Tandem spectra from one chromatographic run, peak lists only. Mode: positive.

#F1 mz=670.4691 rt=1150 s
{"mass": [653.5449,622.5080,652.8566,196.2188,195.2030,557.6526,558.6443,614.5547,625.6855,612.6519,654.3737,610.7137,611.6463,607.6031,596.6503,638.6068,635.6921,568.6691,569.8046,651.7064,626.5708,634.8672,594.7610,595.7323],
 "rel_int": [100,27,24,18,14,9,7,6,6,5,5,5,4,4,4,3,3,3,3,3,2,2,2,2]}

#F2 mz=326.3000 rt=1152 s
{"mass": [298.3099,326.3042,284.2942,109.1009],
 "rel_int": [100,83,22,2]}

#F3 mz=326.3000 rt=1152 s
{"mass": [183.2004,183.9940],
 "rel_int": [100,6]}

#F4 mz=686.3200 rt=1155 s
{"mass": [669.5468,431.2379,668.7328,623.5206,613.4589,429.2371,629.5129,641.6860,430.2620,574.7510,621.5687,573.6917,547.6479,630.5549,667.7404,670.2476,651.6814,628.6317,653.6965,640.6115,343.2598,355.3901,401.4602,357.2963,625.7723,622.6339,583.6604,341.2407],
 "rel_int": [100,26,22,17,13,13,11,10,10,10,7,6,6,6,6,5,5,5,4,4,3,3,3,3,3,2,2,2]}

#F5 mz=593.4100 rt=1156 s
{"mass": [535.4951,575.5906,534.5461,533.5782,581.9058,584.7065,537.1881,481.5662,574.7615,576.5449,561.5021,557.6149,517.5389,547.6517,475.2807,532.8455,503.5707,491.4352,499.5288,506.5527,453.4423,490.4779,473.5099,549.6421,518.6218,530.4809,519.5989,560.8301],
 "rel_int": [100,25,19,11,11,11,9,9,7,6,6,4,4,3,3,3,3,3,3,2,2,2,2,2,2,2,2,2]}

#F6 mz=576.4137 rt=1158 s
{"mass": [464.5074,558.6100,548.6234,463.5660,559.5667,391.4732,477.4802,557.6599,518.7251,489.5957,519.8627,517.5820,502.7056,531.4645,513.6140,475.5708,437.5298,520.5165,516.5601,540.7942,544.6710,530.6449,541.5980,515.5857,500.5982,483.5416,473.7923,491.4745],
 "rel_int": [100,69,53,37,33,29,18,18,13,7,7,7,7,6,6,6,5,5,5,5,4,4,4,4,4,3,3,3]}

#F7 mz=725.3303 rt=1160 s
{"mass": [707.7107,708.6647,627.8054,717.0988,679.5526,706.6251,666.7498,626.7385,649.7465,667.6729,665.6388,621.5493,678.9003,669.6971,693.5891,596.6066,519.4154,637.5995,613.6675,604.5326,676.5114,668.8619,673.1837,622.7781,566.6052,595.6545,689.6659,638.5676],
 "rel_int": [100,89,82,82,79,46,45,38,35,30,29,25,24,17,17,17,16,16,16,14,13,13,12,12,12,11,11,11]}

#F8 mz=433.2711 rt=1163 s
{"mass": [169.0763,415.4168,191.1443,321.1681,247.3032,377.3007,387.3903,397.4597,416.3303,279.3170,113.0018,313.3268,375.4115,414.4704,363.3321,335.3034,349.2443,295.2563,388.3210,209.2232,307.3037,361.3162,311.3585,373.4339,323.0440,266.1188,405.3596,401.4582],
 "rel_int": [100,59,12,11,11,10,8,7,7,7,6,6,6,5,5,5,5,4,4,4,4,4,4,4,3,3,3,3]}

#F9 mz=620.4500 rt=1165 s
{"mass": [565.3484,602.6398,508.4921,603.5426,562.5336,535.5120,533.5290,566.1044,609.4033,560.4758,585.5422,577.4639,561.8999,489.5324,557.5872,588.6960,507.0958,570.4614,450.6651,515.3110,539.5916,519.7078,544.6476,454.3329,522.5959,574.7418],
 "rel_int": [100,24,20,12,8,6,5,4,4,3,3,3,3,3,2,2,2,2,2,2,2,2,2,2,2,2]}

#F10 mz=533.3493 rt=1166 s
{"mass": [515.4472,477.4268,413.3211,421.5004,317.7894,514.4383,525.0854,313.2576,497.6692,361.3414,475.9289,516.4180,256.1718,469.5752,518.6298,501.5011,357.2855,500.8286,386.8529,193.2200,489.5680,393.4697,115.1387,461.4771,323.3989,406.3737,367.3835,278.7795],
 "rel_int": [100,64,40,36,31,30,28,23,22,20,19,18,17,16,15,15,14,12,11,10,10,9,9,9,9,9,9,8]}

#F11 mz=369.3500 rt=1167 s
{"mass": [351.4094,352.4269,313.3318,247.2311,228.2237,229.2655,139.0377,325.3674,287.2539,138.1706,137.0932,311.3826,281.3450,328.1448,231.2561,184.2225,161.1930,249.2803],
 "rel_int": [100,26,16,12,10,5,5,4,4,4,4,4,3,3,3,2,2,2]}

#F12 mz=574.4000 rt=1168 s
{"mass": [475.4674,557.6021,556.6710,517.4793,513.5109,514.4556,558.7287,184.2108,518.4010,555.6219,529.5984,516.5520,474.4027,501.6836,476.3874,515.4230,559.7000,511.5990,311.3270,539.6624,527.5760,434.6957],
 "rel_int": [100,40,21,12,11,8,7,6,6,6,5,5,4,4,4,3,3,3,2,2,2,2]}

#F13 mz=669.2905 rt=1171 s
{"mass": [140.1433,596.4998,653.5249,195.0358,184.0722,557.4272,669.2855,369.1814,556.4248,654.5153,363.1545,127.8470,557.1546,613.2257,436.2991,595.2639,364.1493,501.8567,106.9740,379.1059,258.1066,654.9995,533.3262,90.9807],
 "rel_int": [100,93,79,72,45,43,34,29,27,24,21,19,19,18,18,18,18,18,17,17,16,15,15,14]}

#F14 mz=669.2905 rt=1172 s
{"mass": [621.4339,195.0523,651.5978,557.5948,653.6628,613.4740,595.5444,556.6224,609.5164,624.5524,596.7576,652.5248,611.5793,650.6238,654.8434,597.7628,623.6808,449.3240,622.3841,637.5277,539.2636,530.5976,610.6693,612.6027,633.4487,571.6303,581.6577,549.5688],
 "rel_int": [100,31,18,15,11,11,11,10,8,8,8,6,6,5,5,5,4,3,3,3,3,3,3,3,3,2,2,2]}

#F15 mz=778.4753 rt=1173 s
{"mass": [271.0732,729.6125,157.0387,728.8604,229.1703,760.7524,385.3150,761.6881,665.7312,687.5911,457.3716,403.3966,499.5040,666.7854,271.7398,615.6660,459.4901,343.3299,573.5087,345.2797,289.3296,231.1918,718.3921,720.6708,498.8295,517.5175,269.3177,571.5522],
 "rel_int": [100,83,77,19,16,12,11,9,8,7,6,6,5,5,5,5,5,4,4,3,3,3,3,3,3,3,3,2]}

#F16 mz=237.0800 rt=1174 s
{"mass": [195.0357,116.9678,237.0829,134.9783,117.0697,152.9887],
 "rel_int": [100,53,11,8,2,2]}

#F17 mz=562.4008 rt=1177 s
{"mass": [544.5710,545.5565,418.4308,543.6649,417.1675,504.6092,475.4959,532.6724,517.5933,419.4782,527.4827,553.2968,323.2902,502.5999,503.6869,481.5244,505.5753,199.9008,337.4118,253.2865,530.5837,324.3532,490.5675,165.1501,496.4552,459.3993,280.3034,460.5210],
 "rel_int": [100,46,34,26,18,15,15,11,10,9,8,7,7,7,6,6,6,6,6,6,5,5,5,5,5,5,5,5]}

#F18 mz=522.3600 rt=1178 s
{"mass": [184.1282,504.5395,477.4488,505.5251,476.4200,421.4079,184.8166],
 "rel_int": [100,93,32,8,6,4,3]}

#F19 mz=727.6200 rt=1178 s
{"mass": [727.6190,255.2314,140.1432,256.2349,588.4823,615.4941,133.0857,476.3573,99.0440,111.0439,155.0700,573.4962],
 "rel_int": [100,71,56,44,13,10,5,4,3,2,2,1]}

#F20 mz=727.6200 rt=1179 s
{"mass": [710.6614,588.6498,709.7003,255.3035,615.6871,256.2884,476.5124,709.0642],
 "rel_int": [100,34,34,23,18,10,7,3]}

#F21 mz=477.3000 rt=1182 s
{"mass": [421.4252,420.4391,459.5357,365.4124,364.4116,433.4622,458.5250,422.3438,460.4749],
 "rel_int": [100,41,15,12,8,6,4,3,3]}

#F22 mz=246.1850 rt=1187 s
{"mass": [228.2453,189.2170,122.9689,150.1577,136.1576,160.1792,119.1199,186.9724,216.2668,198.2249,244.2157,139.0280,171.0943,113.1336,96.0835,182.1978,170.1971,211.1476,157.1816,167.8363],
 "rel_int": [100,42,13,12,11,10,9,8,6,5,5,4,4,4,3,3,3,3,2,2]}

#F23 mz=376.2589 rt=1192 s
{"mass": [358.4214,293.3087,359.3742,302.3390,274.2822,320.3927,292.3486,250.2365,316.3333,219.1647,149.1074,333.3858,319.3745,335.2416,205.2485,255.2864,313.3147,334.3642,341.3330,296.7761,361.4389,127.1415,220.2118,327.2971],
 "rel_int": [100,28,24,12,6,6,6,6,5,4,4,3,3,3,3,3,3,3,2,2,2,2,2,2]}

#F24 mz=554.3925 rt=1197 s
{"mass": [496.5516,537.6157,536.6414,481.3766,509.5737,491.4850,498.4861,535.7178,497.4377,495.5510,308.9688,499.4684,518.7300,470.4868,508.5428,255.2636],
 "rel_int": [100,26,19,15,11,10,5,4,3,3,3,3,3,3,2,2]}

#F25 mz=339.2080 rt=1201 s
{"mass": [321.3997,303.3429,283.3004,320.6664,255.1888,217.1691,279.3474,297.3219,195.2399,149.0545,123.1464,304.3507],
 "rel_int": [100,12,12,6,5,5,5,4,3,3,3,2]}

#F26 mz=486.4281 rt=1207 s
{"mass": [468.5320,469.5120,441.4944,373.4181,140.1795,430.4514,428.5223,451.5076,422.9424,477.7785,454.4767,381.4170,431.5132,343.3871,147.1252,367.3709,363.3746,426.6745,470.5533,402.4615,123.1624,458.5472,399.4607,424.4822,283.3304,398.4486,346.6774,376.4372],
 "rel_int": [100,87,77,23,23,21,17,14,14,11,10,10,10,8,8,8,8,7,7,5,5,5,5,5,5,5,5,4]}

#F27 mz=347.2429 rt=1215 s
{"mass": [291.2220,329.3909,235.2349,312.3127,208.2189,330.3242,207.2362,193.1463,311.3763,263.2964,217.1858,191.2173,149.1613,292.0544,319.3448,109.1269,123.0991,221.2603,273.3325,277.3186],
 "rel_int": [100,79,26,16,12,9,8,6,5,4,4,4,4,4,3,3,3,3,2,2]}

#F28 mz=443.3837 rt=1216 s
{"mass": [425.4883,387.4136,426.4421,398.4551,323.3649,380.3054,407.5003,321.3878,285.3212,383.4344,411.5010,221.2479,339.3879,381.4517,415.3853,247.3085,341.3688,300.3490,149.1767,299.3330,369.4161,399.4142,193.2318,317.3855,265.3041,424.5184,408.4889,313.2144],
 "rel_int": [100,29,24,15,13,13,11,9,7,7,7,6,6,6,5,5,5,5,5,5,5,5,5,4,4,4,4,4]}

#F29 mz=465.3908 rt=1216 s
{"mass": [241.1405,353.2657,465.3912,223.1300],
 "rel_int": [100,100,25,3]}

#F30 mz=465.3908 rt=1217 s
{"mass": [241.2406,437.4904,447.5221,354.3280,446.5148,241.8460,448.4103,409.4012,407.4701,419.5168,405.4847,420.4666,433.4719,335.3324,391.4423,377.4584,401.4865,255.3145,343.4042,336.3843,195.2516],
 "rel_int": [100,78,62,26,12,11,10,9,8,8,8,4,4,4,3,3,3,3,3,2,2]}

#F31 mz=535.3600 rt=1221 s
{"mass": [475.4283,517.5516,422.4370,476.4395,479.4094,490.4812,516.5341,448.5493,415.2464,493.4397,423.4165,518.4622,295.2505,499.4585,193.1483,207.2387,526.4767,489.5583,419.4256,491.5773,463.7921,413.4271,394.3875,503.5494,484.7978,478.5808,397.3155],
 "rel_int": [100,26,16,13,12,10,7,7,7,6,5,4,4,3,3,3,3,3,3,3,3,3,2,2,2,2,2]}

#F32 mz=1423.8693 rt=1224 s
{"mass": [948.7195,949.8401,891.6215,1176.7146,1124.6671,1235.1678,1026.0083,1266.3422,1242.6489,544.1394,1237.7946,577.3226,286.1761,1252.2494,1358.6947,446.0222,1283.0024],
 "rel_int": [100,70,64,37,29,22,18,17,17,16,14,14,13,10,10,9,9]}

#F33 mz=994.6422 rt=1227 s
{"mass": [520.4664,519.4448,933.7825,945.8818,323.3444,977.0133,912.7415,977.8494,924.3300,832.3617,437.3961,498.5136,625.6166,919.0511],
 "rel_int": [100,85,10,7,3,3,3,3,2,2,2,2,2,2]}

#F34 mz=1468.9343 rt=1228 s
{"mass": [994.7822,993.8743,933.9133,995.6251,1450.9486,1408.1359,1075.7866,1106.7974,661.2266,1153.7618,495.3635,1366.3032,932.8381,498.5159,876.7189],
 "rel_int": [100,40,7,6,5,4,4,4,4,3,3,3,2,2,2]}

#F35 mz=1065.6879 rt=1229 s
{"mass": [419.4181,1005.8910,1047.8914,1007.7303,1026.1031,927.8607,1034.1154,733.6201,1049.0167,740.8734,709.6055,825.7098,588.5308,815.8563,976.9791,957.8226,784.9431,934.0562,489.6678,535.4605,985.3818,665.5236,817.7798,513.5576,668.1127,592.5265,803.9875,1004.6426],
 "rel_int": [100,86,77,68,61,61,58,49,47,46,41,39,39,37,37,34,34,33,33,33,32,29,27,27,26,26,25,25]}

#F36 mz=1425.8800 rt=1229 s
{"mass": [1344.6893,469.3862,1314.6884,1240.0831,1409.2703,692.4808,1388.5001,951.9756,1394.2391,951.0393,1202.0509,953.0564,1161.8846,1270.9410,1037.3115,930.1213,762.0154,629.3462,1226.3838,1243.0188,1026.9872,1408.3276,1365.9729,495.4296,510.4883,1222.5582,1273.6439,650.1544],
 "rel_int": [100,75,69,67,62,53,51,51,48,47,45,40,37,31,30,30,30,28,27,26,22,21,20,19,19,19,18,18]}

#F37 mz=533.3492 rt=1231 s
{"mass": [477.4562,515.6276,392.4732,413.3849,475.6956,421.4813,516.6046,525.1911,524.5524,386.7047,497.7151,492.0000,488.0104,501.5557,484.6710,123.1403,325.3409,420.4586,193.1852,293.1107,476.6731,514.7725,289.2771,185.1747,470.7067,300.6985,199.1784,307.9831],
 "rel_int": [100,41,35,26,24,20,16,15,15,14,11,9,9,8,8,7,7,7,7,7,5,5,4,4,4,3,3,3]}

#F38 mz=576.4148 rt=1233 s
{"mass": [558.5687,464.5054,559.5538,391.4610,463.4920,517.5443,557.8248,518.6014,531.4446,477.4592,520.3596,540.6074,513.5148,541.5170,471.4531,475.4249,568.2646,476.4868,521.4112,393.4416,516.5648,530.5402,567.2343,500.5536,489.5207,515.5018,462.4391,421.5149],
 "rel_int": [100,60,44,37,35,33,31,23,19,18,18,16,16,15,13,13,12,12,12,11,11,11,10,10,8,8,7,7]}

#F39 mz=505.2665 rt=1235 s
{"mass": [364.4268,136.1189,487.4879,445.4030,218.1587,458.4142,411.3980,446.4352,449.2644,363.4168,365.4418,488.4402,162.0922,462.4166,447.5272,461.4591],
 "rel_int": [100,84,24,23,22,19,15,12,10,9,5,4,3,3,2,2]}

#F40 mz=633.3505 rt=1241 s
{"mass": [216.1228,633.3508,419.2302,123.1167,136.0522,383.2534,570.3507,597.3743,100.0756,218.1304,539.3316,159.0650,176.0916,242.1382,298.2010,202.1069,115.0387,356.2304,445.2455,567.3636,182.1537,379.1990],
 "rel_int": [100,71,66,25,22,14,8,7,6,5,4,4,4,4,4,4,3,3,3,3,2,2]}

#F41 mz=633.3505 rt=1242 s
{"mass": [597.5171,419.3475,216.1910,383.3928,567.5328,598.2199,570.5590,521.5270,501.4634,615.6269,520.5827,298.2874,604.7231],
 "rel_int": [100,48,23,7,6,4,4,4,3,3,3,3,2]}

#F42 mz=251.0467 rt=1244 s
{"mass": [149.1461,194.2202,179.1560,139.1439,191.2138,234.2639,205.2014,180.2082,181.2320,176.2238,192.1212,166.1687,140.1766,155.2019,127.0617,164.1520,127.8708],
 "rel_int": [100,86,78,71,71,63,49,46,38,28,27,23,18,17,14,14,13]}

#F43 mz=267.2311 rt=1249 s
{"mass": [137.1322,95.0855,183.1376,113.0596,109.1011,267.2290,249.2207,123.1167,165.1271,179.1428,141.0908,151.1479,123.0803,97.1011,151.1116,193.1584,137.0959,231.2104,165.1636,221.2261,210.1849,109.0647,111.1167,121.1010,161.1322,97.0648,155.1065,95.0492],
 "rel_int": [100,77,68,61,61,59,59,57,50,48,40,38,20,20,19,19,18,17,17,16,16,13,13,12,12,11,11,10]}

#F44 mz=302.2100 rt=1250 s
{"mass": [246.2666,217.2430,204.1148,202.2389,285.3568,203.1711,244.2839,201.1086,265.8346,148.1315,240.1639,259.2995,239.2797,230.2029,181.2263,145.1314,270.2439],
 "rel_int": [100,32,30,27,25,21,14,13,11,11,10,8,7,6,6,6,6]}

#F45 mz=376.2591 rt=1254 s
{"mass": [348.8239,302.3604,177.2098,123.0473,247.1440,163.2143,330.6592,348.1115,341.3685,209.2192,313.3470,320.3607,318.3110,342.3344,288.1776,169.1973,189.2012],
 "rel_int": [100,90,66,63,62,47,44,41,33,29,29,28,26,22,18,18,15]}

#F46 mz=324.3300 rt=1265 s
{"mass": [306.3596,268.3341,279.3173,220.2494,281.2841,249.1021,246.2772,251.3143,111.1332,239.2310,125.1554,191.2219,205.1875,201.1663,194.1396,97.0923],
 "rel_int": [100,41,23,14,12,11,8,6,5,5,4,4,3,3,3,3]}

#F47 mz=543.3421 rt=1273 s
{"mass": [525.5151,487.4930,485.5117,215.2582,526.4809,497.3752,482.5000,480.4972,486.7052,469.5475,431.4359,524.5609,483.5889,499.0872,513.3673,534.2533,470.5637,490.9134,383.4612,479.5122,404.4864,321.3614,343.3965,481.5759,507.4262,508.5733,455.5168,403.0960],
 "rel_int": [100,58,35,30,29,18,16,16,15,14,13,12,11,10,10,9,9,8,8,8,8,7,7,7,7,7,7,7]}

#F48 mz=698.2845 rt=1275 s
{"mass": [653.4859,622.4643,639.5502,640.5933,680.6293,654.3988,642.4423,448.2714],
 "rel_int": [100,26,11,5,4,3,3,2]}

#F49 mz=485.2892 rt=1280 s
{"mass": [133.1548,467.5284,351.3262,333.3238,169.1595,466.5182,429.4024,335.3329,441.4789,439.5018,468.5044,285.3347,363.4128,187.1128,151.1319,139.1067,279.3132,442.4127,358.3815,425.4994,427.4387,377.7064,123.1110,453.4651,325.2970,243.2714,449.5507,165.1348],
 "rel_int": [100,44,43,20,16,15,12,10,10,9,8,7,7,6,6,5,5,5,5,4,4,4,4,4,3,3,3,3]}

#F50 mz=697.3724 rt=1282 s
{"mass": [639.3193,611.3249,369.1816,697.3708,583.2568,255.2309,433.1542,103.0386,256.2345,269.2475,235.1254,377.0863,197.0741,140.1432,621.3163,527.1940,313.1162,181.0249,330.1648,269.0789],
 "rel_int": [100,55,35,30,18,16,8,7,7,4,4,3,3,3,3,3,2,2,2,2]}

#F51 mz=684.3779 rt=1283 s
{"mass": [639.3208,611.3260,369.1825,583.2579,433.1536,377.0912,621.3103,527.1956,235.1246,555.2634,197.0726,313.1200,181.0259,387.1929,253.1350,179.0619,359.0286,283.1093,189.1635,271.1456,133.1012,243.1507],
 "rel_int": [100,81,58,24,17,7,6,6,5,5,5,5,5,4,4,3,3,3,2,2,2,2]}

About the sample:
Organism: Homo sapiens
MS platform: LTQ Orbitrap Velos
Sample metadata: treatment: icMERS-CoV infection; time: 48 h; material: primary human airway epithelial cells; method: lipidomics LC-MS/MS positive mode, HSS T3 column, LTQ Orbitrap Velos
Project: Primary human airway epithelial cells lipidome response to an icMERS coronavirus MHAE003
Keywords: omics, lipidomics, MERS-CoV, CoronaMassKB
